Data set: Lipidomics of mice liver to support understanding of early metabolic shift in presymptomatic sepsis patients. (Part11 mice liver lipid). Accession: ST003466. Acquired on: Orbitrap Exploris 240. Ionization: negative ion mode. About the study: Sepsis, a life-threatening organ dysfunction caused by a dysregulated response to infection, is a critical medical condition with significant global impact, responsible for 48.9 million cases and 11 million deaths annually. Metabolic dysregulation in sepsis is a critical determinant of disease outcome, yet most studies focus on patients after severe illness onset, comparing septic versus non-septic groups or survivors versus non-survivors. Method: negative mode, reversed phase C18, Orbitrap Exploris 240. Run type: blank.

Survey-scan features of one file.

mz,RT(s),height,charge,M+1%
320.886,544,3.8e4,-,-
248.849,544,3.5e4,-,-
280.825,544,3.3e4,-,-
598.793,544,2.9e4,-,-
690.844,544,2.8e4,-,-
557.815,544,3.6e4,-,-
322.905,544,2.8e4,-,-
340.203,544,2.5e4,-,-
305.927,545,4.9e4,-,-
216.937,545,3.6e4,-,-
622.790,545,2.7e4,-,-
305.216,545,2.7e4,-,-
541.840,545,2.6e4,-,-
274.960,546,4.5e4,-,-
272.959,546,4.2e4,-,-
616.839,546,3.4e4,-,-
300.003,546,3.4e4,-,-
618.222,546,3.3e4,-,-
344.885,546,3.2e4,-,-
371.900,546,3.1e4,-,-
752.813,546,2.6e4,-,-
374.906,546,2.4e4,-,-
622.856,546,5.5e4,-,-
293.179,546,3.8e4,-,-
258.952,546,3.6e4,-,-
495.244,546,3.0e4,-,-
460.104,547,3.6e4,-,-
535.289,547,3.3e4,-,-
366.911,547,3.2e4,-,-
706.759,547,2.9e4,-,-
384.161,547,2.8e4,-,-
848.750,547,2.8e4,-,-
336.931,547,2.4e4,-,-
429.876,548,5.5e4,-,-
239.903,548,5.4e4,-,-
299.919,548,5.1e4,-,-
616.224,548,4.4e4,-,-
312.172,548,4.4e4,-,-
618.783,548,4.3e4,-,-
275.824,548,3.2e4,-,-
310.905,548,3.0e4,-,-
634.762,548,2.7e4,-,-
265.148,548,5.2e4,-,-
758.766,548,4.5e4,-,-
496.103,548,4.0e4,-,-
231.871,548,3.9e4,-,-
503.140,548,3.7e4,-,-
291.200,548,3.3e4,-,-
320.849,548,3.0e4,-,-
260.932,548,2.9e4,-,-
306.909,548,2.5e4,-,-
259.816,549,5.3e4,-,-
491.359,549,4.6e4,-,-
444.105,549,3.3e4,-,-
436.816,549,3.2e4,-,-
433.871,549,3.2e4,-,-
257.955,549,3.1e4,-,-
520.852,549,2.8e4,-,-
222.842,549,2.7e4,-,-
495.108,549,2.7e4,-,-
512.167,550,5.7e4,-,-
576.802,550,5.6e4,-,-
416.074,550,4.4e4,-,-
418.071,550,3.9e4,-,-
702.809,550,3.9e4,-,-
217.850,550,3.7e4,-,-
309.174,550,3.4e4,-,-
223.886,550,3.3e4,-,-
495.844,550,3.1e4,-,-
440.909,550,3.0e4,-,-
307.897,550,2.8e4,-,-
543.224,550,2.7e4,-,-
565.281,550,5.6e4,-,-
346.882,550,4.3e4,-,-
348.984,550,3.8e4,-,-
790.782,550,2.9e4,-,-
271.921,551,4.4e4,-,-
452.863,551,3.5e4,-,-
493.111,551,3.3e4,-,-
518.833,552,4.4e4,-,-
328.881,552,3.4e4,-,-
842.733,552,3.1e4,-,-
473.851,552,2.6e4,-,-
225.002,552,2.8e4,-,-
426.909,552,2.6e4,-,-
222.028,553,3.4e4,-,-
246.965,553,3.3e4,-,-
336.931,553,2.9e4,-,-
248.849,553,2.8e4,-,-
232.922,553,2.6e4,-,-
482.870,553,2.6e4,-,-
284.925,553,2.5e4,-,-
692.779,554,2.8e4,-,-
297.004,554,2.8e4,-,-
374.846,554,2.7e4,-,-
391.031,554,2.6e4,-,-
384.935,554,2.4e4,-,-
243.947,554,3.1e4,-,-
253.960,554,2.7e4,-,-
284.950,555,2.7e4,-,-
476.852,555,2.7e4,-,-
227.492,556,2.6e4,-,-
232.764,556,4.8e4,-,-
910.720,556,2.9e4,-,-
402.884,556,2.8e4,-,-
571.850,556,2.7e4,-,-
230.766,558,2.6e4,-,-
530.867,558,3.9e4,-,-
764.781,559,4.0e4,-,-
718.788,560,2.9e4,-,-
619.786,560,2.8e4,-,-
509.879,560,2.5e4,-,-
200.859,561,4.2e4,-,-
515.115,561,3.0e4,-,-
297.003,563,2.6e4,-,-
684.826,563,3.2e4,-,-
243.955,563,2.8e4,-,-
329.085,563,2.6e4,-,-
388.875,564,2.5e4,-,-
362.935,565,4.1e4,-,-
752.813,565,2.6e4,-,-
328.904,565,2.5e4,-,-
234.761,566,3.2e4,-,-
848.742,566,2.8e4,-,-
326.904,567,2.6e4,-,-
351.941,567,2.5e4,-,-
225.002,567,2.4e4,-,-
219.863,568,3.2e4,-,-
729.178,568,2.8e4,-,-
253.960,568,2.8e4,-,-
361.889,568,2.7e4,-,-
203.845,568,2.5e4,-,-
590.834,568,3.5e4,-,-
227.495,568,3.3e4,-,-
227.795,568,3.2e4,-,-
526.849,568,3.0e4,-,-
373.904,570,3.0e4,-,-
616.224,570,2.9e4,-,-
562.817,570,3.3e4,-,-
842.795,570,2.7e4,-,-
588.820,571,5.1e4,-,-
910.718,571,2.9e4,-,-
391.887,571,2.5e4,-,-
826.752,572,3.3e4,-,-
790.783,572,2.9e4,-,-
593.853,572,2.7e4,-,-
462.818,573,2.6e4,-,-
684.826,573,3.5e4,-,-
634.762,573,3.3e4,-,-
323.900,573,2.6e4,-,-
421.841,573,2.6e4,-,-
310.906,574,3.0e4,-,-
698.792,575,2.5e4,-,-
208.936,575,2.5e4,-,-
832.767,575,3.0e4,-,-
324.943,575,2.6e4,-,-
306.909,577,3.3e4,-,-
842.732,577,3.2e4,-,-
322.844,577,2.4e4,-,-
391.887,577,2.8e4,-,-
520.831,577,2.6e4,-,-
622.791,577,2.4e4,-,-
242.852,578,3.7e4,-,-
465.247,578,3.7e4,-,-
718.785,578,3.3e4,-,-
640.838,578,2.6e4,-,-
253.960,579,3.4e4,-,-
496.103,579,2.9e4,-,-
842.794,579,2.7e4,-,-
257.955,580,3.4e4,-,-
374.846,580,2.8e4,-,-
301.863,580,2.5e4,-,-
362.934,581,4.1e4,-,-
780.759,581,3.6e4,-,-
293.179,581,2.7e4,-,-
424.843,581,2.6e4,-,-
329.085,581,2.5e4,-,-
361.889,582,2.6e4,-,-
220.845,583,3.7e4,-,-
593.852,583,2.7e4,-,-
690.778,583,2.5e4,-,-
418.071,585,3.1e4,-,-
619.787,585,2.7e4,-,-
248.849,585,2.4e4,-,-
200.859,585,3.7e4,-,-
227.795,585,3.6e4,-,-
358.860,585,3.0e4,-,-
233.155,585,2.8e4,-,-
582.818,586,5.4e4,-,-
258.952,586,3.1e4,-,-
433.871,586,3.0e4,-,-
910.720,586,2.7e4,-,-
598.793,586,2.7e4,-,-
300.004,586,2.6e4,-,-
230.766,586,2.6e4,-,-
222.028,587,2.9e4,-,-
616.224,587,2.6e4,-,-
535.289,587,2.7e4,-,-
780.761,588,3.6e4,-,-
311.875,588,2.8e4,-,-
379.156,588,2.6e4,-,-
587.837,590,3.1e4,-,-
440.828,591,2.6e4,-,-
265.889,591,2.5e4,-,-
388.875,591,2.5e4,-,-
616.224,592,3.0e4,-,-
503.140,593,3.5e4,-,-
706.759,593,2.9e4,-,-
336.931,593,2.8e4,-,-
656.808,593,2.6e4,-,-
493.111,593,2.6e4,-,-
509.879,593,2.6e4,-,-
650.802,594,3.6e4,-,-
566.773,594,2.7e4,-,-
494.833,594,2.6e4,-,-
556.867,595,2.8e4,-,-
436.817,595,2.7e4,-,-
362.940,595,2.5e4,-,-
446.103,595,2.6e4,-,-
692.780,596,2.9e4,-,-
492.832,597,4.6e4,-,-
525.866,597,3.9e4,-,-
562.818,597,2.7e4,-,-
424.843,597,2.7e4,-,-
230.766,597,2.6e4,-,-
441.892,597,3.8e4,-,-
440.909,597,2.6e4,-,-
830.762,597,2.5e4,-,-
362.935,598,4.8e4,-,-
644.789,599,5.3e4,-,-
648.788,599,3.2e4,-,-
227.494,599,3.0e4,-,-
504.804,599,2.9e4,-,-
770.734,599,2.6e4,-,-
252.927,599,4.4e4,-,-
429.877,599,4.1e4,-,-
250.980,599,4.0e4,-,-
291.200,599,3.6e4,-,-
371.900,599,3.3e4,-,-
306.858,599,3.3e4,-,-
495.845,599,3.2e4,-,-
550.797,599,3.2e4,-,-
227.894,599,3.0e4,-,-
242.936,599,2.8e4,-,-
275.824,599,2.8e4,-,-
267.848,599,2.7e4,-,-
520.832,599,2.7e4,-,-
241.946,599,2.6e4,-,-
577.084,599,2.6e4,-,-
416.074,600,2.6e4,-,-
587.836,601,2.8e4,-,-
618.784,601,3.9e4,1,61
687.773,601,2.9e4,-,-
826.752,601,2.6e4,-,-
233.155,601,2.6e4,-,-
318.852,601,2.6e4,-,-
319.889,602,4.1e4,-,-
200.859,602,3.2e4,-,-
684.827,602,2.7e4,-,-
391.887,603,2.7e4,-,-
501.858,603,2.6e4,-,-
784.764,603,3.1e4,-,-
347.020,604,2.9e4,-,-
243.947,605,3.8e4,-,-
572.790,605,3.0e4,-,-
320.886,605,2.8e4,-,-
227.796,606,3.1e4,-,-
344.884,606,2.7e4,-,-
436.816,606,2.5e4,-,-
562.817,607,3.3e4,-,-
271.921,607,2.9e4,-,-
590.834,607,2.7e4,-,-
227.495,607,2.5e4,-,-
790.783,608,2.8e4,-,-
297.003,608,2.7e4,-,-
593.122,609,3.8e4,-,-
594.836,609,2.8e4,-,-
535.289,609,2.8e4,-,-
619.787,610,2.6e4,-,-
222.811,610,2.4e4,-,-
593.854,611,2.7e4,-,-
544.840,611,2.5e4,-,-
260.983,611,2.5e4,-,-
500.845,612,3.9e4,-,-
571.851,612,3.2e4,-,-
774.744,612,3.0e4,-,-
628.873,613,2.8e4,-,-
246.965,613,2.6e4,-,-
299.919,613,3.5e4,-,-
625.803,613,3.2e4,-,-
225.002,613,2.8e4,-,-
366.911,615,3.3e4,-,-
728.812,615,3.2e4,-,-
311.875,615,2.9e4,-,-
340.203,615,2.5e4,-,-
374.846,615,3.6e4,-,-
452.844,615,2.8e4,-,-
458.861,616,4.8e4,-,-
371.900,616,2.7e4,-,-
385.879,617,2.9e4,-,-
630.804,617,3.1e4,-,-
402.884,617,2.7e4,-,-
318.852,617,2.5e4,-,-
790.783,618,3.2e4,-,-
424.843,618,2.7e4,-,-
784.767,618,2.5e4,-,-
384.935,618,2.9e4,-,-
780.762,618,2.9e4,-,-
248.849,619,2.8e4,-,-
452.863,620,3.2e4,-,-
842.794,620,3.0e4,-,-
556.807,620,2.8e4,-,-
361.889,620,2.6e4,-,-
222.811,620,2.5e4,-,-
764.781,620,3.5e4,-,-
358.860,620,2.5e4,-,-
436.817,622,3.9e4,-,-
728.811,622,3.0e4,-,-
227.496,622,2.7e4,-,-
271.921,622,2.6e4,-,-
410.898,622,3.8e4,-,-
650.800,622,3.5e4,-,-
774.745,622,2.6e4,-,-
758.767,623,3.3e4,-,-
494.831,623,2.8e4,-,-
396.891,624,2.6e4,-,-
698.792,624,2.6e4,-,-
587.837,624,2.5e4,-,-
336.931,624,2.5e4,-,-
427.858,624,3.4e4,-,-
329.085,624,2.5e4,-,-
243.954,625,3.1e4,-,-
463.896,625,2.7e4,-,-
216.846,625,2.5e4,-,-
634.761,626,3.6e4,-,-
401.882,626,2.6e4,-,-
300.013,626,2.5e4,-,-
548.851,626,2.6e4,-,-
348.928,626,2.5e4,-,-
706.760,627,3.4e4,-,-
842.733,627,3.2e4,-,-
526.849,627,2.9e4,-,-
628.873,627,2.7e4,-,-
420.840,628,3.7e4,-,-
656.808,628,2.5e4,-,-
687.773,629,2.7e4,-,-
424.843,629,2.5e4,-,-
568.832,630,2.9e4,-,-
391.887,630,2.7e4,-,-
225.002,630,2.5e4,-,-
1025.253,631,4.7e4,-,-
346.882,631,3.6e4,-,-
826.752,631,2.5e4,-,-
758.764,632,2.8e4,-,-
374.846,632,3.7e4,-,-
1106.109,632,2.8e4,-,-
253.960,632,2.7e4,-,-
619.787,633,3.6e4,-,-
393.171,633,3.0e4,-,-
656.808,633,2.8e4,-,-
495.845,633,2.7e4,-,-
624.793,634,3.1e4,-,-
440.909,634,2.7e4,-,-
312.857,634,2.5e4,-,-
444.881,634,2.7e4,-,-
233.155,635,2.8e4,-,-
442.893,636,2.7e4,-,-
702.809,636,3.9e4,-,-
416.074,636,2.7e4,-,-
391.031,636,2.5e4,-,-
441.892,637,3.8e4,-,-
465.247,637,2.9e4,-,-
515.837,637,2.5e4,-,-
306.909,638,2.5e4,-,-
219.863,638,2.5e4,-,-
520.832,638,3.6e4,-,-
598.793,638,2.5e4,-,-
572.792,638,2.5e4,-,-
780.761,639,4.1e4,-,-
718.786,640,3.2e4,-,-
463.896,640,2.9e4,-,-
501.859,640,2.8e4,-,-
241.946,640,5.6e4,-,-
271.921,640,5.1e4,-,-
227.894,640,4.5e4,-,-
231.871,640,4.2e4,-,-
550.796,640,4.1e4,-,-
418.071,640,3.6e4,-,-
619.787,640,3.3e4,-,-
205.988,640,3.1e4,-,-
593.853,640,3.1e4,-,-
203.845,640,2.9e4,-,-
273.827,640,2.8e4,-,-
227.493,640,2.8e4,-,-
351.941,640,2.7e4,-,-
310.905,640,2.6e4,-,-
650.805,641,3.8e4,-,-
656.810,641,3.0e4,-,-
482.869,641,3.0e4,-,-
625.803,641,2.5e4,-,-
